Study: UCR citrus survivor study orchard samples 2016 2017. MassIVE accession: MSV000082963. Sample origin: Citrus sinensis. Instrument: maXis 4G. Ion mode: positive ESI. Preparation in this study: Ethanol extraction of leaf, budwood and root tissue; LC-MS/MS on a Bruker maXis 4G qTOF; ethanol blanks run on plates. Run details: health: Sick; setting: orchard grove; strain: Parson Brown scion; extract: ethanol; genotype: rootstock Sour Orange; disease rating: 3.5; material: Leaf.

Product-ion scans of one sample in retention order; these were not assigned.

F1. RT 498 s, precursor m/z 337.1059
|ProductMz|int (%)|
|---|---|
|80.9477|10|
|109.1028|9|
|266.8628|13|
|284.1541|16|
|294.9195|14|
|308.9044|18|
|310.9553|11|
|315.1037|9|
|318.8925|9|
|337.1070|100|

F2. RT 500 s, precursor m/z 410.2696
|ProductMz|int (%)|
|---|---|
|105.0701|6|
|121.0299|17|
|164.0733|8|
|180.0661|87|
|213.0572|6|
|248.1308|7|
|349.1491|9|
|370.8772|7|
|406.9029|7|
|410.2701|100|

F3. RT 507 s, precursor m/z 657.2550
|ProductMz|int (%)|
|---|---|
|439.1414|13|
|441.1906|18|
|469.1850|26|
|470.1819|12|
|496.1858|13|
|569.2432|44|
|597.2327|100|
|598.2418|35|
|599.2361|31|
|657.2567|100|

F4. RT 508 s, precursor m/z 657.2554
|ProductMz|int (%)|
|---|---|
|439.1395|16|
|441.1915|19|
|467.1728|17|
|469.1859|16|
|496.1746|20|
|569.2375|23|
|570.2483|16|
|597.2346|74|
|598.2440|58|
|657.2562|100|

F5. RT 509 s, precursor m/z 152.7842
|ProductMz|int (%)|
|---|---|
|84.9505|61|
|106.0664|39|
|107.0925|52|
|116.9331|57|
|129.0720|50|
|131.0667|30|
|134.9407|25|
|140.0611|50|
|140.0959|100|

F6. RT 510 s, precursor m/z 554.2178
|ProductMz|int (%)|
|---|---|
|267.0519|2|
|280.0612|2|
|292.0965|2|
|310.0742|5|
|310.1074|25|
|311.1120|4|
|324.0939|2|
|338.1008|26|
|339.1004|6|
|554.2175|100|

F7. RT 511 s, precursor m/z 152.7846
|ProductMz|int (%)|
|---|---|
|84.9371|34|
|134.9386|84|
|140.0927|100|

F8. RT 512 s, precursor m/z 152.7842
|ProductMz|int (%)|
|---|---|
|110.9144|36|
|130.9807|39|
|141.0304|100|

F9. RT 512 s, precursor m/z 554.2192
|ProductMz|int (%)|
|---|---|
|278.0769|2|
|280.0662|5|
|281.0655|2|
|292.0952|2|
|310.1070|18|
|311.1077|4|
|338.1007|19|
|339.1025|6|
|551.6919|2|
|554.2166|100|

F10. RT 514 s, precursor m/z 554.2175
|ProductMz|int (%)|
|---|---|
|106.8538|6|
|254.0091|7|
|292.0943|8|
|307.9282|7|
|310.1078|20|
|338.1027|33|
|339.1021|9|
|459.9958|6|
|460.1240|6|
|554.2181|100|

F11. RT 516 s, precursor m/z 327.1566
|ProductMz|int (%)|
|---|---|
|217.0481|15|
|239.0706|25|
|241.0488|20|
|256.0717|15|
|269.9299|14|
|271.0952|16|
|290.9120|16|
|297.1114|20|
|307.8963|14|
|327.1607|100|

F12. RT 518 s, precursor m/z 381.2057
|ProductMz|int (%)|
|---|---|
|120.0885|15|
|135.1138|30|
|217.0467|70|
|259.0950|34|
|273.1133|32|
|283.0977|28|
|297.1113|24|
|325.1388|16|
|339.1628|32|
|381.2026|100|

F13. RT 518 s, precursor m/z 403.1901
|ProductMz|int (%)|
|---|---|
|159.1206|13|
|215.8822|11|
|222.0994|12|
|268.3233|11|
|338.9179|13|
|339.8883|10|
|342.9295|12|
|364.2247|29|
|373.3747|11|
|403.1905|100|

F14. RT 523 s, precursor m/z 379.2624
|ProductMz|int (%)|
|---|---|
|185.0604|7|
|217.1217|16|
|228.1269|8|
|305.7576|10|
|308.8994|11|
|353.8735|8|
|359.8701|11|
|368.8873|8|
|377.2648|24|
|379.2589|100|

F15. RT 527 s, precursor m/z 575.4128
|ProductMz|int (%)|
|---|---|
|243.1737|8|
|274.9358|7|
|279.1767|6|
|447.2120|6|
|461.2317|6|
|494.9705|8|
|520.7985|5|
|535.2728|29|
|544.6700|6|
|575.4106|100|

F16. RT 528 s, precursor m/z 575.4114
|ProductMz|int (%)|
|---|---|
|363.2768|9|
|378.3280|6|
|435.3326|6|
|473.8759|6|
|504.2888|6|
|518.1416|7|
|518.8296|6|
|535.2603|15|
|573.4327|6|
|575.4116|100|

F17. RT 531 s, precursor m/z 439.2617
|ProductMz|int (%)|
|---|---|
|191.1761|36|
|313.2771|57|
|363.0941|39|
|387.1292|35|
|390.0806|39|
|403.1933|45|
|409.1124|39|
|409.1791|100|
|409.6893|55|
|418.1848|51|

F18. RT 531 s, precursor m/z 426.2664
|ProductMz|int (%)|
|---|---|
|175.0387|3|
|243.0948|3|
|283.0933|6|
|284.1037|3|
|299.9098|4|
|313.1436|5|
|325.1463|13|
|339.1646|5|
|381.2050|100|
|382.2103|26|

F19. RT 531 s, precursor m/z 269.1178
|ProductMz|int (%)|
|---|---|
|163.0744|17|
|203.1093|14|
|204.0686|19|
|222.0712|19|
|228.0922|100|
|237.0966|63|
|237.1603|16|
|249.1099|23|
|253.9403|22|
|260.1133|39|

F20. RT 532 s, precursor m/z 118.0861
|ProductMz|int (%)|
|---|---|
|76.9303|4|
|118.0864|100|

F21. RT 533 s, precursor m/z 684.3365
|ProductMz|int (%)|
|---|---|
|255.2321|2|
|504.2203|3|
|509.2111|2|
|528.2236|3|
|529.2271|3|
|624.2719|5|
|645.1977|2|
|646.2112|3|
|663.1996|2|
|684.3349|100|

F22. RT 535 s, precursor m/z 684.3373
|ProductMz|int (%)|
|---|---|
|395.2082|4|
|465.1982|3|
|505.2153|3|
|540.2123|3|
|541.2365|5|
|568.2493|3|
|581.2486|4|
|582.2660|3|
|624.2811|6|
|684.3323|100|

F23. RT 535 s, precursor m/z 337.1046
|ProductMz|int (%)|
|---|---|
|229.0303|10|
|263.9138|11|
|295.1345|11|
|304.0909|15|
|308.9205|11|
|313.0406|11|
|317.9337|14|
|318.8785|10|
|335.3010|11|
|337.1049|100|

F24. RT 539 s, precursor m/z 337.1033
|ProductMz|int (%)|
|---|---|
|145.0202|13|
|163.1509|11|
|214.9037|12|
|266.2121|10|
|276.1971|10|
|290.9011|16|
|306.3545|10|
|308.1063|13|
|314.2045|10|
|337.1045|100|

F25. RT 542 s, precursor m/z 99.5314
|ProductMz|int (%)|
|---|---|
|74.9087|20|
|79.0142|44|
|88.0250|100|
|98.0087|54|

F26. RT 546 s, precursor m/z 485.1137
|ProductMz|int (%)|
|---|---|
|103.9250|4|
|165.8420|4|
|229.0899|4|
|245.1244|3|
|310.9170|6|
|371.6931|4|
|390.8452|3|
|405.0398|4|
|479.5212|3|
|485.1118|100|

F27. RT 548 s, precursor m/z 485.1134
|ProductMz|int (%)|
|---|---|
|205.0495|6|
|227.0354|7|
|393.2047|5|
|395.8296|5|
|397.8853|6|
|421.8379|5|
|446.8799|5|
|467.3657|6|
|470.1544|6|
|485.1117|100|

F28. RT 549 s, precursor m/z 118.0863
|ProductMz|int (%)|
|---|---|
|76.9321|7|
|107.0250|6|
|115.9649|6|
|118.0878|100|

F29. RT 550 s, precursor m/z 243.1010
|ProductMz|int (%)|
|---|---|
|115.0563|41|
|131.0514|48|
|133.0749|37|
|181.1559|33|
|187.0352|43|
|189.0495|55|
|201.0556|53|
|223.0916|36|
|234.2796|47|
|243.1037|100|

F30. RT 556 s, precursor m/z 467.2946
|ProductMz|int (%)|
|---|---|
|227.0878|5|
|229.0853|3|
|241.2177|14|
|267.1201|5|
|324.3368|4|
|392.9160|3|
|432.0130|3|
|440.5410|3|
|465.7432|4|
|467.2990|100|

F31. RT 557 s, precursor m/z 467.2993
|ProductMz|int (%)|
|---|---|
|136.8338|3|
|150.8113|2|
|227.0890|14|
|241.2156|10|
|242.2221|3|
|339.2827|5|
|415.1041|6|
|445.8538|3|
|465.2285|4|
|467.2981|100|

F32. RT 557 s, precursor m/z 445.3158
|ProductMz|int (%)|
|---|---|
|183.1745|7|
|187.0971|14|
|241.2157|100|
|242.2187|18|
|245.1366|7|
|334.1161|19|
|335.1245|37|
|403.1879|68|
|404.1910|24|
|427.2984|11|

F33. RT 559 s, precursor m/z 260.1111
|ProductMz|int (%)|
|---|---|
|161.0561|56|
|203.0707|66|
|205.0517|47|
|206.0536|55|
|217.0476|100|
|224.0899|41|
|227.0752|42|
|229.0485|82|
|229.0868|43|
|251.1378|70|

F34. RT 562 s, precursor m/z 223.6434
|ProductMz|int (%)|
|---|---|
|139.0758|10|
|140.9655|11|
|149.0143|20|
|178.8338|19|
|179.1307|27|
|188.1313|31|
|190.1342|100|
|199.1360|21|
|212.1122|11|
|212.1424|23|

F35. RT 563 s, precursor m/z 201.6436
|ProductMz|int (%)|
|---|---|
|138.0525|9|
|170.1282|14|
|178.1761|16|
|178.7988|17|
|179.1281|100|
|187.9395|10|
|188.1335|80|
|190.1023|10|
|190.1340|43|
|199.1367|18|

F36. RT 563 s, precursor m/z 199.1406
|ProductMz|int (%)|
|---|---|
|108.1420|42|
|115.9383|35|
|125.1006|30|
|156.0320|33|
|173.9510|39|
|174.9701|100|
|178.2237|34|
|178.8422|38|
|179.1242|39|
|190.1366|97|

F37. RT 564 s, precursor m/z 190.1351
|ProductMz|int (%)|
|---|---|
|95.0819|27|
|122.0607|27|
|129.9808|25|
|146.0111|54|
|149.0724|31|
|177.9065|26|
|178.9655|37|
|179.1315|100|
|179.1576|32|
|188.1352|31|

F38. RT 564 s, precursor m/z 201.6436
|ProductMz|int (%)|
|---|---|
|152.0391|13|
|155.9746|16|
|162.0360|15|
|167.0408|15|
|179.1270|50|
|181.8580|11|
|185.0231|11|
|188.1351|36|
|190.1351|100|
|197.1391|18|

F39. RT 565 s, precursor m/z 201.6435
|ProductMz|int (%)|
|---|---|
|115.9657|29|
|132.9645|28|
|166.0325|28|
|170.1305|35|
|178.7919|43|
|179.1274|82|
|188.1344|60|
|190.1352|100|
|197.1439|37|
|200.0774|27|

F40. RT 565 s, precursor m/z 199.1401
|ProductMz|int (%)|
|---|---|
|144.9674|5|
|156.9291|6|
|156.9635|10|
|170.9665|10|
|174.9715|100|
|175.9669|11|
|176.0377|22|
|188.1368|10|
|192.9757|20|
|194.9920|22|

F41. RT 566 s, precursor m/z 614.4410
|ProductMz|int (%)|
|---|---|
|133.1064|4|
|135.1139|5|
|147.1152|7|
|171.1180|7|
|438.9851|4|
|466.1510|4|
|537.3953|6|
|538.4030|6|
|611.7247|8|
|614.4396|100|

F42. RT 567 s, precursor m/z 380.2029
|ProductMz|int (%)|
|---|---|
|216.0703|6|
|257.0819|33|
|281.1062|22|
|299.1157|17|
|300.1099|11|
|313.1471|58|
|315.1597|7|
|335.1891|10|
|339.2338|6|
|380.2047|100|

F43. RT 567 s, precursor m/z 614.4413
|ProductMz|int (%)|
|---|---|
|133.0969|8|
|163.1131|9|
|177.1590|7|
|185.1354|7|
|201.1613|8|
|314.2458|8|
|337.9791|8|
|513.2673|9|
|553.7750|8|
|614.4448|100|

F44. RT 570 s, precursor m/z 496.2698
|ProductMz|int (%)|
|---|---|
|97.9647|11|
|313.1454|11|
|317.1796|15|
|333.1764|19|
|351.1874|12|
|430.9441|11|
|487.2643|100|
|487.7711|44|
|488.2692|34|
|488.7687|23|

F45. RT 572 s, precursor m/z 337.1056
|ProductMz|int (%)|
|---|---|
|134.0613|10|
|174.9942|9|
|203.0142|8|
|225.0369|14|
|273.0979|13|
|310.0700|7|
|319.1739|8|
|326.9278|11|
|330.9018|7|
|337.1038|100|

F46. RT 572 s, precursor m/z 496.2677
|ProductMz|int (%)|
|---|---|
|219.0182|17|
|313.1501|18|
|315.1601|15|
|317.1788|26|
|335.1850|35|
|351.1815|30|
|487.2591|100|
|487.7708|54|
|488.2716|20|
|496.2642|30|

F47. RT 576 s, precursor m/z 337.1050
|ProductMz|int (%)|
|---|---|
|140.9789|12|
|171.0403|9|
|186.8834|11|
|250.9365|11|
|275.0592|10|
|290.8983|15|
|305.9381|9|
|306.8988|10|
|328.8919|10|
|337.1046|100|

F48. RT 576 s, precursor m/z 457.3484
|ProductMz|int (%)|
|---|---|
|128.1077|12|
|350.8616|12|
|397.8702|10|
|413.8509|13|
|419.8478|12|
|429.8206|11|
|437.1338|17|
|454.7961|10|
|455.3354|12|
|457.3517|100|

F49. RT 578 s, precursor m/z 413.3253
|ProductMz|int (%)|
|---|---|
|179.1362|8|
|313.1886|8|
|330.3875|10|
|346.8524|8|
|349.7138|7|
|349.9974|7|
|368.8841|8|
|402.4713|8|
|411.2715|8|
|413.3238|100|

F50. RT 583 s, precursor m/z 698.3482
|ProductMz|int (%)|
|---|---|
|337.0991|4|
|504.2271|5|
|519.4568|4|
|529.2303|4|
|542.2351|5|
|604.0810|4|
|624.2867|4|
|695.3747|4|
|696.4279|4|
|698.3473|100|

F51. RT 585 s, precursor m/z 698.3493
|ProductMz|int (%)|
|---|---|
|464.2015|3|
|500.7250|3|
|529.2211|4|
|541.3360|3|
|568.2438|5|
|568.5264|3|
|594.6152|3|
|605.5834|3|
|624.2854|4|
|698.3459|100|

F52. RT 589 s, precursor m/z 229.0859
|ProductMz|int (%)|
|---|---|
|108.0425|4|
|126.9558|4|
|158.0738|5|
|159.0415|8|
|173.0595|5|
|175.0405|15|
|176.0441|5|
|187.0742|4|
|207.9745|4|
|229.0872|100|

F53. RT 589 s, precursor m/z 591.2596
|ProductMz|int (%)|
|---|---|
|416.1911|3|
|446.2539|3|
|459.2475|3|
|485.2420|4|
|487.2458|14|
|503.2121|3|
|531.2435|10|
|532.2459|6|
|589.2413|9|
|591.2642|100|

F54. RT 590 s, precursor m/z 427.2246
|ProductMz|int (%)|
|---|---|
|178.0392|6|
|181.0870|5|
|251.1048|6|
|276.8741|5|
|368.9209|5|
|375.3690|6|
|376.1664|6|
|382.2089|6|
|409.3185|5|
|427.2232|100|

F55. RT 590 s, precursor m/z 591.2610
|ProductMz|int (%)|
|---|---|
|444.2281|9|
|459.2259|6|
|485.2375|5|
|487.2468|23|
|488.2477|6|
|531.2388|13|
|532.2397|9|
|533.2571|7|
|589.2423|13|
|591.2604|100|

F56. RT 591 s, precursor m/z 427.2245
|ProductMz|int (%)|
|---|---|
|121.0983|9|
|135.1206|12|
|209.1438|9|
|211.1469|12|
|252.8993|10|
|357.2160|9|
|381.9669|12|
|425.2920|9|
|425.7125|10|
|427.2264|100|

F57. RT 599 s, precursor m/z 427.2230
|ProductMz|int (%)|
|---|---|
|83.0118|8|
|179.1394|7|
|179.1858|8|
|184.1753|7|
|337.1783|8|
|355.1273|7|
|356.1412|8|
|399.8532|8|
|402.9991|7|
|427.2244|100|

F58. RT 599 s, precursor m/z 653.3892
|ProductMz|int (%)|
|---|---|
|227.0908|4|
|241.2197|5|
|337.0270|4|
|409.2491|5|
|413.1818|15|
|449.2839|4|
|581.2456|6|
|637.2975|15|
|638.3117|4|
|653.3897|100|

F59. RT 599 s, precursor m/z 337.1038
|ProductMz|int (%)|
|---|---|
|95.0865|14|
|141.0231|18|
|185.0121|21|
|203.0253|13|
|221.0325|22|
|241.2191|21|
|261.0652|32|
|289.1840|13|
|304.9845|12|
|335.1773|100|

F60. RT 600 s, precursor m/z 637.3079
|ProductMz|int (%)|
|---|---|
|147.1192|9|
|166.0506|6|
|175.0164|6|
|227.0481|6|
|337.0231|44|
|393.0858|16|
|525.1808|18|
|581.2429|75|
|582.2491|21|
|637.3031|100|

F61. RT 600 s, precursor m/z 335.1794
|ProductMz|int (%)|
|---|---|
|83.0860|24|
|185.0123|18|
|203.0284|10|
|222.1173|10|
|261.0698|25|
|279.0729|19|
|287.9447|9|
|310.3233|11|
|319.1166|12|
|335.1795|100|

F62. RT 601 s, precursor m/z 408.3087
|ProductMz|int (%)|
|---|---|
|81.0196|31|
|94.0236|23|
|178.1204|21|
|221.1742|100|
|222.1759|30|
|248.1659|13|
|250.1774|69|
|266.1741|34|
|406.2876|15|
|408.3133|13|

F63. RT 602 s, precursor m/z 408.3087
|ProductMz|int (%)|
|---|---|
|81.0187|31|
|164.1053|19|
|178.1219|11|
|206.1502|16|
|221.1727|86|
|222.1821|19|
|250.1733|100|
|251.1786|11|
|266.1716|26|
|406.3041|12|

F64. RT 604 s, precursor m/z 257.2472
|ProductMz|int (%)|
|---|---|
|83.0857|12|
|103.0759|9|
|159.1335|13|
|171.1548|9|
|189.0573|8|
|199.1489|10|
|205.0504|12|
|217.0508|15|
|243.0650|10|
|257.2489|100|

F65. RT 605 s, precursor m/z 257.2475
|ProductMz|int (%)|
|---|---|
|83.0824|7|
|115.0768|6|
|151.0398|5|
|193.0501|7|
|205.0511|5|
|217.0504|8|
|230.0569|9|
|231.0655|6|
|251.9140|5|
|257.2491|100|

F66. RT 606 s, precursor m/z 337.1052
|ProductMz|int (%)|
|---|---|
|81.0772|17|
|187.1412|15|
|223.9447|16|
|258.8676|15|
|294.2311|17|
|303.2291|19|
|331.2194|68|
|335.1810|43|
|335.2202|36|
|337.1082|100|

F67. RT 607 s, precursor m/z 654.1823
|ProductMz|int (%)|
|---|---|
|494.1552|39|
|495.1608|10|
|496.1486|22|
|506.1101|12|
|521.1339|17|
|594.1671|100|
|595.1702|31|
|596.1705|42|
|597.1860|10|
|654.1893|59|

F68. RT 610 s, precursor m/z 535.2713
|ProductMz|int (%)|
|---|---|
|355.0640|7|
|356.0819|6|
|405.1979|6|
|422.2514|7|
|433.2044|11|
|435.2538|11|
|447.2191|11|
|507.2783|8|
|508.2744|7|
|535.2724|100|

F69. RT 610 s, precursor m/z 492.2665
|ProductMz|int (%)|
|---|---|
|163.1109|20|
|269.1561|35|
|283.1218|20|
|325.2157|100|
|347.1568|22|
|364.1447|22|
|365.1676|43|
|378.3801|28|
|443.2333|24|
|492.2624|59|

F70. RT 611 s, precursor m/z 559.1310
|ProductMz|int (%)|
|---|---|
|225.0495|6|
|290.8796|2|
|299.0692|2|
|322.8730|2|
|373.0986|3|
|381.1889|2|
|399.1805|4|
|516.9910|2|
|557.0776|2|
|559.1321|100|

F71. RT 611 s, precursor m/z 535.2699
|ProductMz|int (%)|
|---|---|
|223.0638|51|
|225.0430|75|
|285.0087|28|
|299.0623|41|
|355.0706|58|
|371.1004|80|
|372.1089|26|
|448.2206|17|
|507.2726|13|
|535.2700|100|

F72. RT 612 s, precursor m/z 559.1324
|ProductMz|int (%)|
|---|---|
|225.0567|2|
|227.0439|1|
|288.0101|1|
|299.0729|2|
|355.0728|1|
|357.0586|2|
|372.1034|2|
|373.0999|5|
|374.0928|1|
|559.1292|100|

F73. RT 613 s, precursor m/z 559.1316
|ProductMz|int (%)|
|---|---|
|223.0610|2|
|287.0137|2|
|301.0553|3|
|303.0589|2|
|372.0984|2|
|373.1007|5|
|374.0929|2|
|462.2784|1|
|467.1788|2|
|559.1304|100|

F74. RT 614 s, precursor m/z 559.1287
|ProductMz|int (%)|
|---|---|
|163.0757|7|
|167.1688|6|
|192.9097|7|
|301.0695|7|
|373.0916|7|
|389.8458|7|
|501.0018|7|
|515.2039|10|
|556.2272|8|
|559.1347|100|

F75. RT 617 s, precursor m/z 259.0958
|ProductMz|int (%)|
|---|---|
|189.0546|11|
|200.0505|3|
|205.0478|7|
|217.0517|9|
|226.1461|3|
|229.0506|9|
|231.0881|3|
|243.0647|8|
|252.9531|5|
|259.0981|100|

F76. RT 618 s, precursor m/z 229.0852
|ProductMz|int (%)|
|---|---|
|135.9450|6|
|158.0739|6|
|163.9738|5|
|171.0787|5|
|175.0370|12|
|186.9774|6|
|193.1241|5|
|201.0545|8|
|213.0558|11|
|229.0835|100|

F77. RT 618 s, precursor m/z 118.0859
|ProductMz|int (%)|
|---|---|
|76.9341|18|
|103.9563|7|
|106.0149|7|
|107.0176|7|
|118.0875|100|

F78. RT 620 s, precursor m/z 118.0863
|ProductMz|int (%)|
|---|---|
|96.9970|8|
|118.0856|100|

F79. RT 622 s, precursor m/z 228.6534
|ProductMz|int (%)|
|---|---|
|147.0488|29|
|155.9762|23|
|163.9675|34|
|167.0193|28|
|172.0505|30|
|175.0376|100|
|183.0828|30|
|186.9868|57|
|187.0366|23|
|211.0677|25|

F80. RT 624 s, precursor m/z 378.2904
|ProductMz|int (%)|
|---|---|
|85.1029|5|
|112.0281|7|
|131.0014|7|
|223.0474|7|
|267.2671|4|
|341.2353|10|
|341.3082|12|
|342.3077|5|
|359.2465|24|
|378.2912|100|

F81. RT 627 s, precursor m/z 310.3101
|ProductMz|int (%)|
|---|---|
|112.1192|10|
|128.1058|12|
|175.0693|11|
|198.1837|11|
|255.9035|13|
|288.1988|13|
|293.2798|10|
|299.2036|11|
|304.8764|10|
|310.3137|100|

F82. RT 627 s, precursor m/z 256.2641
|ProductMz|int (%)|
|---|---|
|97.1018|4|
|135.0544|5|
|205.0499|6|
|218.8250|4|
|224.1527|4|
|229.0448|5|
|233.8978|5|
|238.2495|4|
|240.9337|4|
|256.2651|100|

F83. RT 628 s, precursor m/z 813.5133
|ProductMz|int (%)|
|---|---|
|243.0923|3|
|317.2075|3|
|519.2935|5|
|520.2968|2|
|535.2865|6|
|536.2844|2|
|589.4475|3|
|612.4627|2|
|613.4741|2|
|813.5168|100|

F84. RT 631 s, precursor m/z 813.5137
|ProductMz|int (%)|
|---|---|
|241.1908|4|
|334.2454|6|
|349.2324|4|
|373.2044|4|
|519.2898|6|
|520.2983|5|
|535.2934|14|
|536.2809|4|
|612.4673|7|
|813.5135|100|

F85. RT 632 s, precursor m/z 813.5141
|ProductMz|int (%)|
|---|---|
|158.9485|10|
|241.2153|17|
|245.1302|11|
|312.0131|10|
|455.1106|9|
|535.2794|9|
|551.5005|10|
|612.4830|10|
|638.6824|9|
|813.5154|100|

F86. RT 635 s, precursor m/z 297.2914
|ProductMz|int (%)|
|---|---|
|84.0804|4|
|97.1033|3|
|251.9135|2|
|256.2004|3|
|256.2625|100|
|257.2664|18|

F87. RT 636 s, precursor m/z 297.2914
|ProductMz|int (%)|
|---|---|
|81.0699|4|
|97.1030|5|
|125.0975|3|
|128.1046|2|
|151.1515|3|
|212.2428|2|
|238.2532|3|
|256.2213|4|
|256.2628|100|
|257.2649|17|

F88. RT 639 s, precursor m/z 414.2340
|ProductMz|int (%)|
|---|---|
|127.0379|8|
|131.1319|9|
|238.1120|9|
|271.0886|10|
|276.2033|14|
|347.1620|10|
|349.1699|66|
|361.1649|10|
|367.1753|12|
|414.2383|100|

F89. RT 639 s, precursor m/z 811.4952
|ProductMz|int (%)|
|---|---|
|121.1057|4|
|225.1691|3|
|519.2968|10|
|520.4165|3|
|533.2672|8|
|534.2733|5|
|627.4813|3|
|628.0021|3|
|809.5471|4|
|811.4978|100|

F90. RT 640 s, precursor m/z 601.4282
|ProductMz|int (%)|
|---|---|
|119.0840|23|
|121.0637|19|
|135.1175|21|
|145.0997|28|
|165.0911|37|
|166.0944|18|
|221.1513|100|
|520.3568|41|
|583.4232|59|
|601.4205|98|

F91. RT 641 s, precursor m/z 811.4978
|ProductMz|int (%)|
|---|---|
|286.1587|8|
|382.9565|6|
|446.7558|6|
|519.2891|21|
|533.2581|6|
|551.5441|8|
|588.5153|6|
|590.0858|7|
|808.6135|6|
|811.5052|100|

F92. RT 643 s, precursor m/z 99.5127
|ProductMz|int (%)|
|---|---|
|90.5067|13|
|97.0106|100|
|97.0270|27|
|98.0096|32|
|99.5128|38|

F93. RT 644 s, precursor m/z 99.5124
|ProductMz|int (%)|
|---|---|
|88.0052|100|
|89.0019|58|
|92.9456|45|
|96.9977|75|
|97.0081|74|
|98.0076|64|

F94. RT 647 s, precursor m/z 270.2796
|ProductMz|int (%)|
|---|---|
|154.1649|5|
|190.0115|8|
|193.2063|7|
|219.0012|5|
|220.1965|5|
|234.1880|3|
|236.8806|7|
|263.9266|4|
|265.9241|9|
|270.2805|100|

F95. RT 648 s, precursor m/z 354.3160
|ProductMz|int (%)|
|---|---|
|288.9152|11|
|303.1851|10|
|313.2952|19|
|323.9533|10|
|331.3050|100|
|332.3430|10|
|349.3176|12|
|351.8294|11|
|352.3622|18|
|354.3163|71|

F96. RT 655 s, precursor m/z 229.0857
|ProductMz|int (%)|
|---|---|
|155.0642|5|
|163.9642|7|
|175.0381|12|
|187.0411|5|
|201.0551|5|
|201.0919|4|
|206.0759|6|
|207.1353|7|
|213.0537|14|
|229.0833|100|

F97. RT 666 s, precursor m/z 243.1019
|ProductMz|int (%)|
|---|---|
|88.9752|18|
|145.0652|18|
|161.8919|17|
|189.0550|25|
|201.0619|14|
|210.9061|17|
|226.1698|26|
|233.8906|18|
|238.9039|17|
|243.1032|100|

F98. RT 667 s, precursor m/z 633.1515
|ProductMz|int (%)|
|---|---|
|266.0665|3|
|285.0111|5|
|287.0061|5|
|359.0399|3|
|361.0302|3|
|371.0880|3|
|373.1052|10|
|424.7867|3|
|631.4833|3|
|633.1514|100|

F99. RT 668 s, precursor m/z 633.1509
|ProductMz|int (%)|
|---|---|
|223.0626|7|
|286.0267|2|
|299.0694|3|
|357.0680|5|
|371.1051|2|
|372.0966|3|
|373.0919|6|
|374.0959|2|
|447.1141|2|
|633.1506|100|

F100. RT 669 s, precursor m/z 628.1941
|ProductMz|int (%)|
|---|---|
|223.0632|37|
|225.0416|62|
|299.0623|72|
|300.0634|23|
|355.0701|100|
|356.0656|29|
|359.0248|31|
|371.1053|88|
|372.1075|33|
|445.1255|26|

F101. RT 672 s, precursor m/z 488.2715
|ProductMz|int (%)|
|---|---|
|91.0383|7|
|145.0479|4|
|317.1779|31|
|318.1811|8|
|335.1891|38|
|336.1896|7|
|349.1581|8|
|353.1929|8|
|358.1634|6|
|488.2725|100|

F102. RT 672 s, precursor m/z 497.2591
|ProductMz|int (%)|
|---|---|
|81.0708|27|
|97.0253|33|
|189.0051|57|
|261.2196|27|
|332.1572|45|
|335.1517|100|
|335.2586|55|
|336.1461|31|
|337.1458|23|
|495.7542|35|

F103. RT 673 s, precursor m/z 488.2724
|ProductMz|int (%)|
|---|---|
|97.0290|7|
|101.0254|6|
|189.0081|8|
|317.1801|27|
|335.1876|68|
|336.1954|19|
|337.1972|6|
|349.1578|8|
|349.6624|6|
|488.2726|100|

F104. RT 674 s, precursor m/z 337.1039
|ProductMz|int (%)|
|---|---|
|81.0675|12|
|97.1014|8|
|178.0854|8|
|199.0391|12|
|249.0465|7|
|279.2363|7|
|290.8561|9|
|297.8500|9|
|311.8348|7|
|337.1000|100|

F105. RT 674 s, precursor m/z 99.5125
|ProductMz|int (%)|
|---|---|
|88.0038|45|
|94.5277|43|
|97.0077|80|
|97.5100|21|
|98.0028|32|
|99.5133|100|

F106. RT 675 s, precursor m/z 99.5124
|ProductMz|int (%)|
|---|---|
|79.0316|11|
|88.0097|31|
|89.0006|9|
|92.9488|15|
|97.0100|100|
|97.1052|21|
|98.0068|14|

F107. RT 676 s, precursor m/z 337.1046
|ProductMz|int (%)|
|---|---|
|111.1156|9|
|119.0912|14|
|128.0278|11|
|184.8940|9|
|252.8795|9|
|317.2362|15|
|321.2867|10|
|335.1468|10|
|335.2122|16|
|337.1025|100|

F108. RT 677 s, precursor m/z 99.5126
|ProductMz|int (%)|
|---|---|
|76.9327|8|
|88.0057|13|
|88.0416|10|
|97.0093|100|
|98.0107|16|

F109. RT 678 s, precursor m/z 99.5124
|ProductMz|int (%)|
|---|---|
|88.0041|12|
|96.9918|14|
|97.0081|100|
|98.0050|13|

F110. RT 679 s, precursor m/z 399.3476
|ProductMz|int (%)|
|---|---|
|125.1050|18|
|150.1364|15|
|153.1240|15|
|157.1185|14|
|265.0818|17|
|321.3212|47|
|322.3177|19|
|339.3226|100|
|356.8337|14|
|377.4093|16|

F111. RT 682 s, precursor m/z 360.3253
|ProductMz|int (%)|
|---|---|
|97.1013|5|
|117.9623|5|
|129.0667|4|
|133.0630|8|
|163.0789|4|
|264.1540|5|
|312.7645|6|
|353.8367|4|
|357.8244|11|
|360.3248|100|

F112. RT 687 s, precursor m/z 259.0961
|ProductMz|int (%)|
|---|---|
|161.0635|7|
|167.9975|7|
|189.0543|16|
|205.0558|12|
|217.0474|16|
|229.0360|8|
|240.2731|9|
|241.0820|8|
|243.0636|14|
|259.0979|100|

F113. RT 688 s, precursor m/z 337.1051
|ProductMz|int (%)|
|---|---|
|83.0225|10|
|97.0611|9|
|195.1820|10|
|297.3482|10|
|298.8567|11|
|321.3185|13|
|335.2490|22|
|335.2754|14|
|335.3372|9|
|337.1042|100|

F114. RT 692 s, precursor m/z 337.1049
|ProductMz|int (%)|
|---|---|
|82.9456|5|
|83.0846|8|
|184.1693|6|
|216.1160|6|
|220.8667|7|
|265.1098|6|
|305.6754|6|
|321.3076|10|
|335.0653|6|
|337.1057|100|

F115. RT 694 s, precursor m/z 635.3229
|ProductMz|int (%)|
|---|---|
|447.2149|5|
|460.2265|5|
|461.2321|6|
|462.2366|4|
|533.2510|5|
|534.2619|3|
|561.2871|17|
|562.2871|5|
|563.3030|6|
|635.3233|100|

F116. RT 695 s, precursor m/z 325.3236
|ProductMz|int (%)|
|---|---|
|228.8951|3|
|233.8878|3|
|238.8822|9|
|239.0683|5|
|243.8926|3|
|255.0590|4|
|256.8939|4|
|265.0766|3|
|284.2947|100|
|285.2968|19|

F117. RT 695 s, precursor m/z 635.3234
|ProductMz|int (%)|
|---|---|
|446.2114|3|
|447.2186|4|
|460.2258|5|
|461.2300|8|
|462.2391|3|
|533.2520|3|
|561.2827|13|
|562.2877|4|
|563.3002|7|
|635.3230|100|

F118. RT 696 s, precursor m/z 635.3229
|ProductMz|int (%)|
|---|---|
|447.2192|3|
|460.2256|5|
|461.2320|7|
|473.2350|3|
|533.2589|4|
|561.2856|15|
|562.2880|6|
|563.2972|7|
|564.3047|4|
|635.3224|100|
